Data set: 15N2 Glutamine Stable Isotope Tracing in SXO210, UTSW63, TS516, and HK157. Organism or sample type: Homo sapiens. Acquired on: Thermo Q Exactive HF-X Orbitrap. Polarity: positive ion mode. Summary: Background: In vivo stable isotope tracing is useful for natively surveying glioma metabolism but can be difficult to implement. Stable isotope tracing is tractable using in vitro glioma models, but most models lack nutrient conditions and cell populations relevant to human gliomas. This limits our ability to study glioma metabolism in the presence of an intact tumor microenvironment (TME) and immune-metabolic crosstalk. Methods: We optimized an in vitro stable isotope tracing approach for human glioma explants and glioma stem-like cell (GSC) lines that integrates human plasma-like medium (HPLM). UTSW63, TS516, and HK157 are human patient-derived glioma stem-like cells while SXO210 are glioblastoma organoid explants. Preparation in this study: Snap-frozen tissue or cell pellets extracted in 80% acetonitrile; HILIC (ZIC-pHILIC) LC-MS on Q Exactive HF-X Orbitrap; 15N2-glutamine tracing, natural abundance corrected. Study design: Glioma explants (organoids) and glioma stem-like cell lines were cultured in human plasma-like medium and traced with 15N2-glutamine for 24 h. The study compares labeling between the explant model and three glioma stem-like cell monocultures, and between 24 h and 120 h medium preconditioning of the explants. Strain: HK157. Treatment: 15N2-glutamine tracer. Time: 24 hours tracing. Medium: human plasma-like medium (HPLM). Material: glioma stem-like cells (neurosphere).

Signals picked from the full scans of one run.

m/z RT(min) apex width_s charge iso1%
224.845 1.08 2.3e5 8 - -
123.116 1.10 2.5e5 9 - -
615.740 1.10 2.3e5 5 - -
719.539 1.10 2.3e5 9 - -
811.666 1.10 2.3e5 9 - -
437.372 1.10 2.2e5 3 - -
820.618 1.10 2.1e5 5 - -
823.637 1.10 2.1e5 7 - -
738.947 1.10 2.1e5 12 - -
86.060 1.10 2.0e5 5 - -
413.324 1.10 1.9e5 7 - -
756.582 1.10 1.9e5 9 - -
674.439 1.10 1.9e5 7 - -
692.556 1.10 1.8e5 8 - -
630.415 1.10 1.7e5 5 - -
645.092 1.10 1.7e5 9 - -
862.627 1.10 1.3e5 8 - -
300.860 1.10 1.2e5 10 - -
700.525 1.10 1.1e5 14 - -
557.009 1.12 2.6e5 8 3 91
105.069 1.12 2.5e5 12 - -
726.540 1.12 2.3e5 14 - -
672.407 1.12 2.0e5 14 - -
760.960 1.12 1.8e5 10 - -
370.330 1.12 1.7e5 12 - -
170.153 1.12 1.6e5 7 - -
350.304 1.12 1.6e5 12 - -
655.563 1.12 1.5e5 18 - -
487.297 1.12 1.4e5 9 - -
650.895 1.12 1.4e5 12 - -
161.132 1.12 1.3e5 9 - -
328.320 1.12 1.2e5 14 - -
628.381 1.13 2.5e5 7 - -
445.286 1.13 2.4e5 5 - -
696.435 1.13 2.1e5 9 - -
370.367 1.13 1.9e5 9 - -
183.077 1.13 1.9e5 9 - -
584.354 1.13 1.7e5 6 - -
379.247 1.13 1.5e5 18 - -
401.261 1.13 1.5e5 8 - -
240.195 1.13 1.4e5 12 - -
571.686 1.13 1.4e5 10 - -
606.367 1.13 1.3e5 9 - -
690.540 1.13 1.2e5 10 - -
722.508 1.13 1.2e5 12 - -
465.283 1.13 1.1e5 9 - -
730.570 1.13 1.0e5 16 - -
165.163 1.13 8.7e4 14 - -
93.021 1.13 7.5e4 13 - -
608.383 1.15 2.4e5 15 - -
454.387 1.15 2.4e5 14 - -
119.085 1.15 2.2e5 9 - -
228.198 1.15 2.0e5 6 - -
149.096 1.15 1.9e5 10 - -
147.116 1.15 1.6e5 9 - -
332.278 1.15 1.6e5 10 - -
172.169 1.15 1.5e5 9 - -
578.520 1.15 1.5e5 17 - -
586.361 1.15 1.4e5 9 - -
228.202 1.15 1.3e5 8 - -
692.404 1.15 1.3e5 14 - -
604.352 1.15 1.3e5 15 - -
195.122 1.15 1.2e5 13 - -
251.184 1.19 1.7e5 13 - -
788.542 1.19 1.4e5 25 - -
672.909 1.19 1.4e5 9 - -
762.525 1.19 1.4e5 21 - -
456.403 1.19 9.7e4 10 - -
453.367 1.21 1.6e5 31 - -
266.151 1.21 1.6e5 16 - -
232.190 1.21 1.5e5 13 - -
401.344 1.21 1.5e5 37 - -
648.378 1.21 1.3e5 17 - -
335.253 1.21 1.3e5 7 - -
123.080 1.21 1.1e5 10 - -
681.442 1.21 1.0e5 10 - -
255.206 1.21 1.0e5 13 - -
370.734 1.21 8.8e4 13 - -
576.505 1.21 6.6e4 9 - -
272.257 1.23 1.9e5 20 - -
443.271 1.23 1.0e5 12 - -
615.711 1.23 9.9e4 13 - -
784.613 1.23 5.7e4 11 - -
843.590 1.25 1.8e5 25 - -
216.195 1.25 1.6e5 13 - -
725.554 1.25 1.2e5 30 - -
213.159 1.25 1.1e5 10 - -
812.540 1.25 1.1e5 13 - -
302.304 1.25 7.8e4 35 - -
90.091 1.27 1.1e5 14 - -
450.357 1.27 8.2e4 12 - -
606.869 1.27 6.8e4 10 - -
111.055 1.27 6.5e4 9 - -
258.278 1.29 1.7e5 22 - -
429.375 1.29 1.5e5 15 - -
246.151 1.29 1.0e5 12 - -
108.080 1.29 7.1e4 8 - -
388.392 1.31 2.0e5 22 1 28
424.340 1.31 1.3e5 23 - -
193.143 1.31 1.1e5 8 - -
